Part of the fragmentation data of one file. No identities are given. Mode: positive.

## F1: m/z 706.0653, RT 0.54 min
M/Z,Intensity
97.028,4
138.055,12
168.065,10
186.075,28
204.066,2
204.086,100
213.082,2
405.007,6
527.662,2

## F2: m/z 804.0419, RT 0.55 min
M/Z,Intensity
80.114,5
86.018,5
138.055,10
186.076,23
204.086,100
517.955,8
725.537,7

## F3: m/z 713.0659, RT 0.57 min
M/Z,Intensity
177.043,23
179.040,26
283.049,37
285.046,100
287.043,61
289.041,6
336.051,15
338.049,62
340.046,46
342.043,10

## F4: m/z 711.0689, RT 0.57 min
M/Z,Intensity
177.043,37
179.040,22
230.046,5
283.049,77
285.046,100
287.043,27
336.052,32
338.049,66
340.046,24
391.053,5

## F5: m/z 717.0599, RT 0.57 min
M/Z,Intensity
179.040,31
181.036,21
285.047,76
287.043,100
289.039,37
292.958,45
338.049,18
340.045,47
342.044,27
345.963,20

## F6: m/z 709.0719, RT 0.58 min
M/Z,Intensity
68.902,11
177.043,25
246.962,13
283.049,100
285.046,51
336.052,58
338.049,44
355.182,13

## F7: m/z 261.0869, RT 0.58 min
M/Z,Intensity
80.948,49
82.945,46
104.992,16
142.948,14
164.929,100
202.009,10
220.019,58
222.888,13
224.885,17
261.087,75

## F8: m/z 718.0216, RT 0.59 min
M/Z,Intensity
107.108,82
147.934,90
290.362,97
424.432,94
520.495,100

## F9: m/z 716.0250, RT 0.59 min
M/Z,Intensity
50.376,72
52.975,76
53.142,71
65.792,83
118.254,87
211.133,96
268.131,100

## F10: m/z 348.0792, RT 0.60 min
M/Z,Intensity
104.107,14
169.985,7
198.974,4
221.018,19
280.091,100

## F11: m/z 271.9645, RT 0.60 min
M/Z,Intensity
136.048,2
140.068,3
141.071,2
154.047,7
154.058,2
214.006,100
271.964,33

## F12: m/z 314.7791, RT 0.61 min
M/Z,Intensity
80.948,100
118.086,65
120.003,48
134.019,54
135.003,36
136.047,36
160.034,73
177.024,35
184.093,35
214.006,47

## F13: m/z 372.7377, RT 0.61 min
M/Z,Intensity
80.948,12
90.976,14
100.917,11
134.018,31
160.034,17
177.024,100
214.005,11
245.010,11
271.964,23
273.962,11

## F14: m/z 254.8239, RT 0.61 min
M/Z,Intensity
80.948,16
123.054,4
138.906,4
214.006,100
214.052,2
219.082,9

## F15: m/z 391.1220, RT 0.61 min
M/Z,Intensity
80.948,4
104.107,10
149.023,17
167.033,5
198.974,9
214.006,4
221.018,15
280.091,100
281.993,11
302.073,4

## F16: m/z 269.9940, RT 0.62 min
M/Z,Intensity
134.018,100

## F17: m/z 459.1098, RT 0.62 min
M/Z,Intensity
70.051,8
104.107,11
112.896,9
175.222,8
193.948,8
280.091,100
342.772,9
375.040,11
391.012,24
446.487,9

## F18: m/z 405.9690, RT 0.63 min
M/Z,Intensity
87.998,3
134.018,100
144.885,3
201.932,5
202.006,8
222.794,3
265.016,4
269.992,24

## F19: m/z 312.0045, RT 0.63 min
M/Z,Intensity
106.950,20
164.929,57
176.008,100
176.029,63
176.041,21
176.065,72
180.903,20
184.937,24
214.005,17
244.010,44

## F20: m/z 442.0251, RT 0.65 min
M/Z,Intensity
84.078,9
112.133,9
278.941,11
374.037,100

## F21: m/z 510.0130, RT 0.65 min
M/Z,Intensity
53.730,17
58.265,16
59.291,15
75.076,23
87.996,20
134.435,19
197.327,24
374.035,100

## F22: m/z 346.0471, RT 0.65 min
M/Z,Intensity
55.904,4
72.944,4
98.984,6
109.975,5
149.992,6
174.992,5
214.005,8
217.125,6
220.897,6
346.046,100

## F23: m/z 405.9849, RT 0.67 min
M/Z,Intensity
71.359,27
84.520,27
102.980,27
111.599,34
128.995,30
222.631,34
405.980,100

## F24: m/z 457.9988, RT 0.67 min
M/Z,Intensity
82.988,37
163.196,31
203.825,40
271.139,33
311.070,34
369.811,39
390.010,100

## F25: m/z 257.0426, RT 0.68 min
M/Z,Intensity
158.921,100
221.892,10
222.067,9
257.041,16

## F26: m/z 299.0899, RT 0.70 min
M/Z,Intensity
59.765,76
62.564,79
79.807,74
88.835,73
148.336,82
178.282,80
180.614,88
248.725,82
251.236,79
289.499,100

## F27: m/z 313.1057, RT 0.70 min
M/Z,Intensity
192.999,52
198.205,54
198.876,78
313.104,100

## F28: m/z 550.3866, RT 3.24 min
M/Z,Intensity
104.106,100
184.073,94
354.863,31
532.376,28
550.381,66

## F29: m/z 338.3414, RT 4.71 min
M/Z,Intensity
85.101,7
115.138,7
142.948,100
157.040,9
168.833,7
232.259,9
321.312,10
338.341,46

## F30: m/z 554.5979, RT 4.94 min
M/Z,Intensity
60.021,10
268.299,100
428.855,14
554.597,28

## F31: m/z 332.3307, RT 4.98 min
M/Z,Intensity
51.070,6
149.060,25
203.128,14
214.790,6
236.924,8
259.191,12
265.712,8
332.330,100

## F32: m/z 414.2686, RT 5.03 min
M/Z,Intensity
81.911,7
83.992,7
120.966,100
151.136,7
151.877,8
218.943,15
363.885,8
414.270,20

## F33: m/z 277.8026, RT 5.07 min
M/Z,Intensity
89.092,85
112.957,82
182.191,100
238.060,98
270.794,87
277.802,88

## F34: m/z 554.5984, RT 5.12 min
M/Z,Intensity
59.944,10
91.118,11
213.860,13
268.299,100
287.306,19
341.349,20
388.803,12
480.564,16
554.597,43

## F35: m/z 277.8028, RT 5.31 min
M/Z,Intensity
71.086,43
72.081,52
74.041,53
95.108,51
170.946,69
277.803,100

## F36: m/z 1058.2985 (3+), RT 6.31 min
M/Z,Intensity
296.094,60
378.399,57
500.331,56
500.552,70
537.639,62
868.136,66
1256.018,78
1753.411,100
2497.863,90
3172.927,87

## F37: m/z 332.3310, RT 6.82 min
M/Z,Intensity
56.055,7
104.136,8
112.120,8
149.059,63
203.128,9
259.189,13
332.330,100

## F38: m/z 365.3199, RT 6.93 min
M/Z,Intensity
95.009,42
159.116,44
309.001,39
365.317,100

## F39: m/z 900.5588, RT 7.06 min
M/Z,Intensity
88.755,10
121.773,12
169.397,12
551.279,12
623.500,100

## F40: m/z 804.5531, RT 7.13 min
M/Z,Intensity
69.399,6
118.032,6
120.200,6
156.334,8
184.073,100
202.498,7
237.472,7
277.655,8

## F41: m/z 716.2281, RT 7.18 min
M/Z,Intensity
184.073,62
355.068,100
359.027,38
429.085,46
498.204,31
507.876,37

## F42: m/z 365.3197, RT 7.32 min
M/Z,Intensity
63.836,9
67.811,8
69.503,8
85.299,9
94.334,8
150.339,9
157.101,10
166.474,9
183.607,9
365.319,100

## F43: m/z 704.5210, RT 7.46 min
M/Z,Intensity
50.553,9
53.887,8
53.889,8
86.138,8
91.294,12
166.417,9
172.266,9
178.057,9
184.073,100

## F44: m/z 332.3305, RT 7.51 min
M/Z,Intensity
73.997,5
74.058,5
129.909,6
149.060,24
159.073,5
203.129,7
332.330,100

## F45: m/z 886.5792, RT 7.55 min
M/Z,Intensity
68.278,19
74.748,18
87.812,19
96.589,19
158.534,21
192.368,21
214.528,23
585.914,24
609.523,100
741.665,26

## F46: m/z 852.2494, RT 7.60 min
M/Z,Intensity
179.177,14
355.067,20
356.070,21
357.066,16
359.022,16
444.388,15
485.875,14
507.719,18
540.454,14
575.507,100

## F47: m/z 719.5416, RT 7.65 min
M/Z,Intensity
184.073,100
185.076,4
719.547,4

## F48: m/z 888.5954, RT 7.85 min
M/Z,Intensity
71.085,14
274.273,16
319.003,17
384.462,19
567.350,20
609.422,20
611.538,100

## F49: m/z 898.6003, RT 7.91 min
M/Z,Intensity
88.935,21
95.063,21
221.187,27
381.298,100
419.981,26
469.505,29

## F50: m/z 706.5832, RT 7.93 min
M/Z,Intensity
184.073,100
185.076,24
186.077,18
187.081,2
385.853,2

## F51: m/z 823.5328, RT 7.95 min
M/Z,Intensity
63.955,16
172.070,17
542.489,35
666.373,23
666.477,84
725.559,100
802.866,21

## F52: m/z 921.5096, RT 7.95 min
M/Z,Intensity
114.996,17
278.086,17
293.170,18
316.207,17
478.903,20
490.046,18
528.019,17
666.477,59
725.559,100

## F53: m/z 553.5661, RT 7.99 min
M/Z,Intensity
96.911,7
183.007,7
211.944,6
252.267,9
553.565,100

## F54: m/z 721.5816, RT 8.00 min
M/Z,Intensity
64.976,5
123.092,5
184.073,100
275.832,5
637.423,6

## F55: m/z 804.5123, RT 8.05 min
M/Z,Intensity
69.898,5
85.082,6
184.073,100
368.371,6
483.079,7
694.331,7
706.531,14

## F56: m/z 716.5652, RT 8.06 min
M/Z,Intensity
117.082,12
184.073,100
255.923,11
264.267,46
337.002,12
518.488,31
536.502,20
544.363,12

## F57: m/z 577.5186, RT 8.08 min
M/Z,Intensity
78.024,22
339.010,24
452.296,26
577.514,100

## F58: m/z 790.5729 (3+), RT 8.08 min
M/Z,Intensity
184.073,100
201.988,5
228.466,5
314.767,6
356.188,7
386.364,7
434.002,6
458.427,8
790.572,31
1482.208,10

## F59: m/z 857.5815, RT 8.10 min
M/Z,Intensity
328.962,12
578.522,44
579.523,67
580.529,100
614.740,13

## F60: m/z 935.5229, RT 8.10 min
M/Z,Intensity
454.524,20
488.683,16
574.792,17
577.519,100

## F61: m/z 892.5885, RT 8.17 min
M/Z,Intensity
63.440,11
63.914,11
91.294,24
150.696,13
264.292,14
315.456,13
615.534,100

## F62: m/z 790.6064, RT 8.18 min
M/Z,Intensity
165.152,4
184.073,100
553.990,5
732.547,9

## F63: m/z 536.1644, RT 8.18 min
M/Z,Intensity
149.045,9
167.055,17
223.064,5
239.095,6
281.050,12
299.061,100
344.975,6
359.028,10
415.035,30
503.107,13

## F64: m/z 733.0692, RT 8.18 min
M/Z,Intensity
184.073,100
185.076,10

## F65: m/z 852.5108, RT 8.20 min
M/Z,Intensity
118.052,18
146.982,36
152.128,17
157.027,22
486.772,21
535.294,22
571.468,58
695.459,40
750.891,23
754.530,100

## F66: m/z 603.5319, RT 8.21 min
M/Z,Intensity
74.014,26
98.116,28
211.946,32
411.205,32
445.753,35
527.237,37
530.234,34
603.530,100

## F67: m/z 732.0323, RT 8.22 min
M/Z,Intensity
184.073,100

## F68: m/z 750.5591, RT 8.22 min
M/Z,Intensity
98.091,7
184.072,100
311.077,11
356.822,9
459.803,10
467.510,9
668.411,12
750.559,21

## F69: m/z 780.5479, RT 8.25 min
M/Z,Intensity
72.997,22
77.031,22
130.964,21
146.981,80
222.132,23
515.406,26
597.482,100
721.469,66
780.544,98

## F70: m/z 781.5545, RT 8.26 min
M/Z,Intensity
111.001,12
146.981,31
152.040,15
165.810,17
184.073,100
559.199,18
598.484,39
781.543,42

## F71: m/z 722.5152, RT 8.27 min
M/Z,Intensity
62.928,16
70.979,17
183.108,25
359.258,100
364.260,46

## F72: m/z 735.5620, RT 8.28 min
M/Z,Intensity
184.073,100
185.076,35
186.077,29
187.080,4
735.560,13

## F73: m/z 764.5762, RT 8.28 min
M/Z,Intensity
184.073,83
280.246,6
307.824,6
570.097,6
578.526,9
579.524,48
623.501,100
633.543,6
738.207,6
764.573,11

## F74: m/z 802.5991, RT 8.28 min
M/Z,Intensity
59.955,6
176.091,8
184.073,100
206.770,7
214.889,7
299.782,8
431.058,9
447.318,7
758.559,13

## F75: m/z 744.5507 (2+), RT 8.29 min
M/Z,Intensity
115.805,9
132.897,8
184.073,100
283.590,10
744.553,23
755.542,13
1476.990,12

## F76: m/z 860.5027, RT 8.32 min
M/Z,Intensity
209.854,13
261.231,11
426.456,10
463.058,10
480.082,15
488.030,12
514.333,10
530.239,13
552.879,13
577.516,100

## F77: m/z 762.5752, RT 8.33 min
M/Z,Intensity
71.085,2
95.085,2
184.073,5
186.078,2
237.221,3
324.252,2
577.517,100

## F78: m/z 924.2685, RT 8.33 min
M/Z,Intensity
299.060,17
355.068,100
359.028,29
371.100,39
397.089,16
429.089,26
532.161,17
546.000,16
625.018,18
889.702,16

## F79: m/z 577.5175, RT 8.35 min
M/Z,Intensity
110.843,44
317.711,48
390.850,52
577.519,100

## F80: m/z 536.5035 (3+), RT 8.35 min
M/Z,Intensity
250.254,7
262.252,100
262.278,6
280.263,13
299.062,21
415.039,6
488.483,7
500.484,13
503.109,10
518.491,67

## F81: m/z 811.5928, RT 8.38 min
M/Z,Intensity
71.922,6
184.073,100
185.076,29
186.077,21
207.998,16
474.409,9
811.584,11

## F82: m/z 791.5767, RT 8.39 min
M/Z,Intensity
184.073,100
185.077,10
606.539,5
649.515,2
650.522,29
791.568,5

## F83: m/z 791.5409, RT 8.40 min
M/Z,Intensity
184.073,100
185.077,12
606.539,5
650.522,16

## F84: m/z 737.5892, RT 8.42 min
M/Z,Intensity
91.014,9
97.066,8
184.073,100
185.077,12
270.732,11

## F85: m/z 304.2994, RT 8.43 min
M/Z,Intensity
64.033,9
109.945,11
111.116,28
114.860,12
304.300,100

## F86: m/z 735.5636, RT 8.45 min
M/Z,Intensity
104.964,12
158.199,12
162.024,12
184.073,100
185.076,39
186.078,30
380.312,13

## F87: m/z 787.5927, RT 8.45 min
M/Z,Intensity
60.034,6
79.021,7
123.102,8
184.072,100
185.077,21
186.079,26
390.056,12
601.193,9
609.224,9

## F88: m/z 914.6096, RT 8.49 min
M/Z,Intensity
71.085,27
142.856,21
340.745,18
407.373,19
616.646,24
637.551,100
886.294,24

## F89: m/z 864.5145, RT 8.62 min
M/Z,Intensity
65.950,21
118.873,18
154.920,18
331.672,22
447.063,26
603.922,25
625.518,100
648.352,25
695.442,23

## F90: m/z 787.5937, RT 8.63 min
M/Z,Intensity
154.935,6
184.073,100
185.077,30
186.077,36
603.771,7
675.729,6
787.586,14

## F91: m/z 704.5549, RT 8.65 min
M/Z,Intensity
60.340,6
82.608,9
92.721,8
109.273,9
160.706,8
180.411,9
184.073,100
239.046,9
260.633,11
502.193,9

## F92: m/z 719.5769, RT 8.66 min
M/Z,Intensity
101.105,2
163.905,2
184.073,100
185.076,17
186.076,3
189.831,3
299.046,2
719.574,6

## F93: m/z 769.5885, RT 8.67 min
M/Z,Intensity
86.096,13
146.982,17
184.073,100
185.077,17
186.077,9
238.828,5
290.179,6
586.484,14
675.481,7
710.476,17

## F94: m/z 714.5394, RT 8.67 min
M/Z,Intensity
60.916,36
110.905,35
119.135,43
232.148,50
254.256,51
396.245,63
531.914,52
655.469,100
714.534,62

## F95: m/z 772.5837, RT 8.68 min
M/Z,Intensity
184.073,100
772.585,6

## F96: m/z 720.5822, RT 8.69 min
M/Z,Intensity
184.073,100
185.077,7

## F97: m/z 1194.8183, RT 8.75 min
M/Z,Intensity
115.963,33
202.919,36
237.953,37
272.132,33
494.085,40
563.223,100
619.286,50
729.295,45
819.414,47

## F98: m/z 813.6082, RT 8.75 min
M/Z,Intensity
184.073,100
185.077,35
186.077,23
446.420,10
618.778,10
626.019,9
627.186,9
717.087,9
717.234,9
813.600,11

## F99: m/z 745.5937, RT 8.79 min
M/Z,Intensity
184.073,100
185.076,12
643.916,2
721.766,2
745.585,8

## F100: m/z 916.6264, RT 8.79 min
M/Z,Intensity
85.101,28
522.652,28
638.202,33
639.566,100

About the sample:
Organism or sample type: Homo sapiens
Instrument: Thermo Q Exactive Orbitrap
Study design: Lipidomics of CWR22res prostate cancer cells comparing empty-vector control with THEM6 overexpression. Part of a study of how THEM6 shapes lipid remodelling, especially ether lipids, in castration-resistant prostate cancer. Each line was run in three biological replicates with three injection sets.
Genotype: THEM6 overexpression
Extract: butanol-methanol 1:1
Material: prostate cancer cells
Strain: CWR22res
Sample: condition: CWR22res_T6_OE
Dataset: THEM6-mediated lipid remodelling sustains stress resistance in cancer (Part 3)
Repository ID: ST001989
